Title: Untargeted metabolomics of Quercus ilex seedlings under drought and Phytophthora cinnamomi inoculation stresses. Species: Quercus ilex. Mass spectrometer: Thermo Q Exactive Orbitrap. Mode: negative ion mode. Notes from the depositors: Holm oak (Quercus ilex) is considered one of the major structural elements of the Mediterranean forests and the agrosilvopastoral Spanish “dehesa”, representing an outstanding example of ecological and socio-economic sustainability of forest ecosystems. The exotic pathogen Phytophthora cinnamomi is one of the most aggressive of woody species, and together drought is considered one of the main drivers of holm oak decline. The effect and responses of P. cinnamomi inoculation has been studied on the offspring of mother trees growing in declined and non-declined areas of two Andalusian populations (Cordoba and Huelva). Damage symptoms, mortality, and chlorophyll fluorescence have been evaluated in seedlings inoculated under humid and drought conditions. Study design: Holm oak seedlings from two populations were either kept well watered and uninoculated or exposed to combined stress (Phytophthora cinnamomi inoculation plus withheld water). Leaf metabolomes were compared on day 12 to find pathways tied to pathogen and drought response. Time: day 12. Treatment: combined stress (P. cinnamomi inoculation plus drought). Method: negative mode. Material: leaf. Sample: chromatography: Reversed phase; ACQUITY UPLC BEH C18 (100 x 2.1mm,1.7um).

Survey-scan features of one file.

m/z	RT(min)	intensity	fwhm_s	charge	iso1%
221.947	0.04	5.8e5	20	-	-
75.009	0.04	5.0e5	3	-	-
204.030	0.04	4.4e5	26	-	-
154.928	0.06	9.0e5	22	-	-
75.009	0.08	5.5e5	7	-	-
233.931	0.09	5.3e5	24	-	-
171.020	0.13	4.5e5	28	-	-
133.014	0.15	3.5e5	24	-	-
173.045	0.16	4.1e5	26	-	-
198.936	0.19	2.8e6	23	-	-
315.845	0.19	6.7e5	22	-	-
118.927	0.19	6.2e5	18	-	-
239.897	0.19	4.4e5	22	-	-
336.887	0.20	7.2e5	22	-	-
112.979	0.23	4.1e5	21	-	-
232.944	0.24	1.3e6	22	-	-
190.015	0.24	3.6e5	27	-	-
142.975	0.26	2.1e6	15	-	-
248.960	0.26	7.5e5	23	-	-
112.982	0.27	2.3e6	23	-	-
112.990	0.27	2.1e6	22	-	-
112.981	0.28	2.2e6	21	-	-
196.895	0.28	1.9e6	22	1	12
345.834	0.28	3.8e5	22	-	-
309.879	0.30	1.3e6	22	-	-
205.936	0.32	3.7e5	23	-	-
112.989	0.35	1.1e6	9	-	-
358.819	0.35	3.6e5	22	-	-
231.931	0.37	1.6e6	3	-	-
190.928	0.37	1.1e6	3	-	-
237.897	0.37	9.6e5	3	-	-
146.938	0.37	6.6e5	3	-	-
198.895	0.37	6.0e5	21	-	-
256.955	0.38	1.4e6	3	-	-
112.991	0.38	1.3e6	21	-	-
164.944	0.39	2.4e6	5	-	-
392.905	0.39	2.2e6	2	-	-
322.941	0.39	1.4e6	3	-	-
292.958	0.39	1.3e6	3	-	-
150.947	0.39	4.3e5	2	-	-
290.934	0.40	3.2e6	3	-	-
262.930	0.40	2.7e6	3	-	-
102.989	0.40	2.1e6	4	-	-
264.927	0.40	1.6e6	3	-	-
70.999	0.40	9.1e5	4	-	-
146.961	0.40	8.1e5	4	-	-
86.994	0.40	6.2e5	3	-	-
247.962	0.40	5.1e5	3	-	-
266.959	0.40	5.0e5	3	-	-
284.908	0.40	4.1e5	5	-	-
303.912	0.42	2.6e6	3	-	-
132.923	0.43	3.2e6	3	-	-
576.857	0.43	2.1e6	2	-	-
198.936	0.43	1.1e6	3	-	-
690.838	0.43	9.7e5	3	-	-
246.966	0.43	9.0e5	4	-	-
176.962	0.44	6.5e5	3	-	-
180.931	0.46	1.5e6	3	-	-
143.035	0.47	3.9e6	4	-	-
133.033	0.47	3.4e6	2	-	-
115.003	0.47	1.9e6	3	-	-
382.103	0.48	4.1e6	3	-	-
243.018	0.48	3.1e6	4	-	-
367.053	0.48	1.3e6	3	-	-
98.964	0.49	4.0e6	3	-	-
197.022	0.49	3.9e6	2	-	-
325.114	0.49	2.7e6	2	-	-
97.959	0.49	2.5e6	3	-	-
95.014	0.49	1.7e6	3	-	-
255.072	0.49	1.3e6	3	-	-
294.052	0.49	9.9e5	9	-	-
409.077	0.49	8.2e5	6	-	-
115.040	0.49	5.9e5	10	-	-
140.986	0.50	1.9e6	4	-	-
385.098	0.50	1.7e6	4	-	-
251.041	0.50	1.7e6	3	-	-
505.177	0.50	1.3e6	3	-	-
354.112	0.50	1.1e6	5	-	-
211.082	0.51	3.9e6	6	-	-
355.124	0.51	3.9e6	3	1	18
149.009	0.51	3.8e6	3	-	-
202.036	0.51	2.9e6	3	-	-
221.067	0.51	2.8e6	3	-	-
353.072	0.51	2.7e6	2	-	-
99.009	0.51	2.6e6	10	-	-
605.194	0.51	2.3e6	2	-	-
193.071	0.51	2.2e6	7	-	-
337.077	0.51	2.2e6	2	-	-
175.025	0.51	2.1e6	3	-	-
297.082	0.51	1.9e6	3	-	-
91.460	0.51	1.9e6	4	-	-
235.045	0.51	1.8e6	3	-	-
246.007	0.51	1.8e6	2	-	-
247.057	0.51	1.7e6	3	-	-
365.051	0.51	1.7e6	3	-	-
339.092	0.51	1.6e6	3	-	-
304.072	0.51	1.6e6	3	-	-
343.066	0.51	1.6e6	4	-	-
473.150	0.51	1.6e6	3	-	-
187.036	0.51	1.5e6	5	-	-
219.014	0.51	1.3e6	9	-	-
307.067	0.51	1.2e6	2	-	-
189.040	0.51	1.2e6	5	-	-
303.012	0.51	1.2e6	4	-	-
479.046	0.51	9.6e5	4	-	-
249.061	0.51	8.9e5	5	-	-
265.056	0.51	8.9e5	9	-	-
259.057	0.51	8.8e5	4	-	-
631.057	0.51	7.5e5	7	-	-
194.996	0.51	6.4e5	3	-	-
145.014	0.51	5.7e5	6	-	-
75.009	0.53	3.5e6	7	-	-
475.130	0.53	2.7e6	3	-	-
686.065	0.53	2.6e6	4	2	103
783.068	0.53	2.5e6	4	1	48
448.031	0.53	2.4e6	4	1	32
348.098	0.53	2.3e6	3	-	-
117.019	0.53	2.2e6	9	-	-
411.114	0.53	1.6e6	3	-	-
154.999	0.53	1.4e6	4	-	-
139.003	0.53	1.4e6	11	-	-
134.047	0.53	1.2e6	6	-	-
320.067	0.53	1.1e6	4	-	-
451.087	0.53	9.3e5	4	-	-
133.744	0.53	9.3e5	2	-	-
633.072	0.53	6.5e5	2	-	-
647.203	0.54	3.4e6	3	1	27
405.101	0.54	2.4e6	4	-	-
127.004	0.54	2.0e6	11	-	-
247.027	0.54	1.9e6	3	-	-
72.993	0.54	1.8e6	7	-	-
436.030	0.54	1.8e6	4	-	-
579.029	0.54	1.7e6	7	-	-
645.188	0.54	1.5e6	3	-	-
188.056	0.54	1.4e6	2	-	-
228.981	0.54	1.4e6	4	-	-
443.140	0.54	1.3e6	3	-	-
141.019	0.54	1.2e6	15	-	-
441.033	0.54	9.3e5	2	-	-
217.016	0.54	9.1e5	2	-	-
347.042	0.54	7.4e5	4	-	-
145.051	0.54	3.9e5	11	-	-
389.989	0.55	3.3e6	4	-	-
194.937	0.55	3.0e6	4	-	-
311.005	0.55	3.0e6	3	-	-
419.049	0.55	2.7e6	4	-	-
435.994	0.55	2.0e6	3	-	-
303.002	0.55	1.7e6	4	-	-
194.927	0.55	1.6e6	3	-	-
224.926	0.55	1.4e6	3	-	-
403.033	0.55	1.2e6	3	-	-
238.994	0.55	1.0e6	3	-	-
112.012	0.55	1.0e6	5	-	-
167.035	0.55	7.9e5	4	-	-
222.978	0.55	7.4e5	4	-	-
311.015	0.55	6.9e5	3	-	-
429.033	0.55	5.5e5	5	-	-
881.039	0.55	5.4e5	4	-	-
196.895	0.56	3.1e6	4	-	-
310.969	0.56	2.2e6	5	-	-
377.989	0.56	2.0e6	4	-	-
230.982	0.56	1.8e6	4	-	-
487.130	0.56	1.6e6	4	-	-
216.909	0.56	1.6e6	3	-	-
247.022	0.56	6.7e5	6	-	-
233.939	0.56	5.1e5	5	-	-
170.939	0.56	4.2e5	6	-	-
196.885	0.56	4.0e5	5	-	-
252.963	0.57	3.6e6	5	-	-
333.027	0.57	2.5e6	5	-	-
290.056	0.57	1.3e6	5	-	-
133.022	0.57	1.1e6	5	-	-
419.061	0.57	1.1e6	5	-	-
455.103	0.57	9.6e5	6	-	-
126.949	0.57	9.0e5	5	-	-
267.035	0.57	7.5e5	4	-	-
144.960	0.57	6.6e5	5	-	-
347.023	0.59	3.4e6	5	-	-
173.045	0.59	2.6e6	7	-	-
319.947	0.59	2.6e6	3	-	-
377.952	0.59	2.0e6	5	-	-
389.953	0.59	1.3e6	5	-	-
231.931	0.59	1.0e6	4	-	-
350.950	0.59	7.8e5	4	-	-
303.072	0.59	5.8e5	5	-	-
175.061	0.60	3.2e6	8	-	-
281.087	0.60	3.1e6	7	-	-
252.973	0.60	2.9e6	5	-	-
201.001	0.60	1.6e6	4	-	-
283.902	0.60	5.7e5	3	-	-
465.088	0.60	5.5e5	5	-	-
187.941	0.60	5.0e5	4	-	-
615.084	0.60	3.9e5	4	-	-
343.124	0.61	9.9e5	6	-	-
284.039	0.61	7.3e5	4	-	-
297.119	0.61	4.6e5	6	-	-
181.017	0.63	6.2e5	9	-	-
304.079	0.63	5.8e5	3	-	-
171.030	0.63	5.6e5	19	-	-
143.035	0.64	2.7e6	11	-	-
313.114	0.64	1.3e6	6	-	-
261.038	0.64	1.2e6	6	-	-
248.960	0.64	8.4e5	4	-	-
308.098	0.64	7.9e5	12	-	-
128.030	0.64	5.3e5	5	-	-
208.983	0.64	5.2e5	6	-	-
113.558	0.64	4.6e5	6	-	-
363.074	0.64	4.3e5	5	-	-
158.991	0.64	3.6e5	11	-	-
387.020	0.64	3.6e5	9	-	-
275.038	0.65	1.3e6	16	-	-
389.036	0.65	9.9e5	6	1	19
602.062	0.65	8.4e5	14	-	-
353.014	0.65	7.0e5	6	-	-
239.059	0.65	5.7e5	6	-	-
369.009	0.65	4.2e5	6	-	-
167.021	0.65	3.8e5	6	-	-
356.034	0.65	3.7e5	7	-	-
159.030	0.67	2.4e6	15	1	7
283.103	0.67	5.8e5	19	-	-
113.557	0.67	5.0e5	9	-	-
112.418	0.67	4.6e5	10	-	-
187.001	0.67	4.1e5	5	-	-
527.064	0.67	3.8e5	11	-	-
172.061	0.68	1.9e6	10	-	-
673.089	0.68	8.3e5	9	-	-
361.058	0.68	7.7e5	7	-	-
325.114	0.68	7.5e5	7	-	-
197.045	0.68	5.1e5	8	-	-
112.419	0.68	4.2e5	11	-	-
287.941	0.68	4.0e5	10	-	-
336.093	0.68	3.8e5	7	-	-
184.955	0.69	1.2e6	9	-	-
259.022	0.69	9.0e5	10	-	-
217.016	0.69	6.3e5	8	-	-
191.004	0.69	4.7e5	6	-	-
101.934	0.69	4.7e5	34	-	-
310.978	0.71	2.8e6	9	1	7
405.028	0.71	1.7e6	6	-	-
290.945	0.71	1.4e6	13	-	-
435.958	0.71	1.0e6	6	1	14
259.007	0.71	9.9e5	8	-	-
439.885	0.71	5.0e5	6	-	-
190.015	0.71	4.9e5	24	-	-
447.958	0.71	4.8e5	6	-	-
199.941	0.71	4.6e5	8	-	-
100.933	0.72	3.6e6	42	-	-
343.067	0.72	2.7e6	8	1	14
130.051	0.72	2.2e6	2	-	-
341.908	0.72	1.8e6	10	-	-
144.923	0.72	1.4e6	101	-	-
168.066	0.72	1.2e6	6	-	-
342.044	0.72	1.2e6	8	-	-
294.993	0.72	7.6e5	8	-	-
408.955	0.72	6.8e5	9	-	-
372.973	0.72	6.7e5	10	-	-
535.094	0.72	6.4e5	4	-	-
213.001	0.72	6.1e5	9	-	-
200.056	0.72	4.6e5	14	-	-
466.028	0.73	9.5e5	14	1	18
128.030	0.73	7.5e5	9	-	-
349.054	0.73	6.7e5	8	-	-
441.045	0.73	5.5e5	8	-	-
602.564	0.73	5.2e5	14	-	-
201.041	0.73	5.0e5	8	-	-
204.088	0.73	4.9e5	8	-	-
429.044	0.73	4.8e5	8	-	-
336.130	0.73	4.1e5	6	-	-
272.018	0.73	3.8e5	12	-	-
186.041	0.73	3.5e5	7	-	-
331.067	0.75	2.3e6	14	-	-
290.088	0.75	1.7e6	10	1	13
196.023	0.76	3.6e6	12	1	8
160.061	0.76	1.8e6	11	-	-
783.068	0.76	1.6e6	12	-	-
257.078	0.76	1.6e6	6	1	10
279.060	0.76	1.4e6	6	-	-
391.031	0.76	1.0e6	7	2	35
457.051	0.76	6.4e5	7	2	67
319.067	0.76	6.1e5	14	-	-
129.032	0.76	5.0e5	11	-	-
915.111	0.76	3.8e5	6	1	56
247.994	0.77	3.5e6	11	1	6
133.050	0.77	3.0e6	11	1	7
101.024	0.77	2.3e6	10	-	-
227.960	0.77	1.9e6	6	-	-
616.052	0.77	1.8e6	8	2	62
272.958	0.77	6.9e5	11	-	-
315.036	0.77	4.7e5	7	-	-
345.971	0.77	4.7e5	6	-	-
372.104	0.77	4.5e5	5	-	-
233.066	0.77	4.4e5	19	-	-
187.025	0.79	2.4e6	15	1	9
243.062	0.79	1.2e6	11	-	-
289.067	0.79	8.2e5	10	-	-
175.025	0.79	8.0e5	15	-	-
329.088	0.79	7.1e5	9	1	15
633.073	0.79	5.3e5	14	-	-
532.049	0.80	4.0e6	24	2	49
295.103	0.80	2.0e6	13	1	11
142.051	0.80	1.3e6	16	-	-
341.039	0.80	7.9e5	7	-	-
173.082	0.80	7.4e5	13	-	-
216.919	0.80	6.1e5	34	-	-
268.044	0.80	5.0e5	4	-	-
393.080	0.80	4.1e5	11	-	-
236.978	0.81	1.9e6	12	1	5
214.996	0.81	1.5e6	12	-	-
126.936	0.81	1.3e6	6	-	-
128.933	0.81	8.9e5	6	-	-
73.029	0.81	7.8e5	12	-	-
98.974	0.83	6.7e5	166	-	-
180.066	0.84	1.4e6	11	-	-
581.037	0.84	6.2e5	19	2	59
185.006	0.85	8.5e5	12	-	-
300.025	0.85	3.6e5	9	-	-
142.975	0.87	1.7e6	26	-	-
248.054	0.87	4.4e5	9	-	-
314.905	0.88	1.4e6	58	-	-
292.923	0.88	6.5e5	62	-	-
139.004	0.88	5.1e5	50	-	-
261.942	0.89	5.1e5	13	-	-
267.908	0.93	4.6e5	13	-	-
216.944	0.95	5.6e5	12	-	-
336.887	0.96	4.8e5	58	-	-
96.966	0.97	4.7e5	16	-	-
112.982	1.01	2.2e6	6	-	-
89.024	1.01	1.8e6	5	-	-
118.927	1.01	4.6e5	158	-	-
352.010	1.01	3.6e5	16	-	-
114.934	1.06	7.1e5	169	-	-
125.024	1.08	3.4e6	43	-	-
266.991	1.08	2.8e6	17	-	-
166.998	1.08	2.0e6	17	-	-
89.024	1.08	1.8e6	14	-	-
142.975	1.08	1.8e6	13	-	-
123.009	1.08	1.7e6	21	1	9
185.009	1.08	9.0e5	18	-	-
339.035	1.08	6.1e5	15	-	-
288.973	1.10	6.5e5	16	-	-
313.937	1.10	5.0e5	17	-	-
112.982	1.19	2.4e6	22	-	-
337.020	1.23	4.4e5	16	1	17
169.007	1.25	4.0e5	19	-	-
513.088	1.26	1.1e6	15	1	23
147.066	1.29	1.4e6	25	1	7
103.040	1.31	4.0e5	27	-	-
96.960	1.33	2.7e6	11	-	-
142.975	1.33	1.7e6	5	-	-
89.024	1.33	1.4e6	11	-	-
231.027	1.33	6.8e5	15	-	-
561.022	1.35	6.7e5	15	1	27
610.010	1.35	4.2e5	16	-	-
551.535	1.35	4.0e5	19	2	36
599.019	1.38	4.4e5	14	-	-
200.056	1.39	1.5e6	31	1	10
561.523	1.39	4.1e5	14	2	44
550.533	1.41	3.5e6	21	2	42
549.023	1.41	6.7e5	20	2	61
281.950	1.41	3.6e5	9	-	-
142.975	1.43	1.7e6	17	-	-
165.056	1.52	4.8e5	58	-	-
112.982	1.53	2.0e6	18	-	-
201.040	1.53	1.3e6	30	-	-
645.188	1.53	4.6e5	26	1	31
89.024	1.68	1.3e6	19	-	-
145.931	1.68	1.1e6	56	-	-
112.982	1.71	2.0e6	16	-	-
182.046	1.71	4.9e5	32	-	-
190.928	1.79	4.3e5	162	-	-
475.049	1.83	5.9e5	25	-	-
443.049	1.84	5.9e5	16	1	12
457.039	1.84	4.5e5	27	-	-
377.072	1.87	3.6e6	26	1	16
735.053	1.87	1.7e6	33	2	73
112.982	1.87	1.6e6	15	-	-
205.035	1.87	9.0e5	28	1	10
186.077	1.87	7.1e5	34	-	-
487.989	1.87	6.9e5	19	-	-
359.062	1.87	4.9e5	20	-	-
89.024	1.88	1.2e6	7	-	-
441.984	1.90	4.9e5	18	-	-
457.060	1.91	2.8e6	42	1	18
365.049	1.91	1.7e6	25	1	20
411.054	1.91	1.1e6	21	1	19
442.992	1.92	2.1e6	26	1	21
687.141	1.92	2.0e6	11	1	32
463.026	1.92	1.7e6	31	1	18
439.028	1.92	9.1e5	29	1	16
685.125	1.92	5.4e5	11	-	-
89.024	1.94	1.2e6	10	-	-
687.570	1.94	7.8e5	29	1	13
687.068	1.95	2.4e6	29	-	-
664.070	1.95	5.0e5	11	1	43
858.102	1.95	4.9e5	13	2	89
343.089	1.95	4.0e5	21	-	-
391.031	1.96	1.1e6	23	-	-
697.056	1.96	6.2e5	29	2	78
112.982	1.98	1.7e6	16	-	-
142.975	1.98	1.4e6	8	-	-
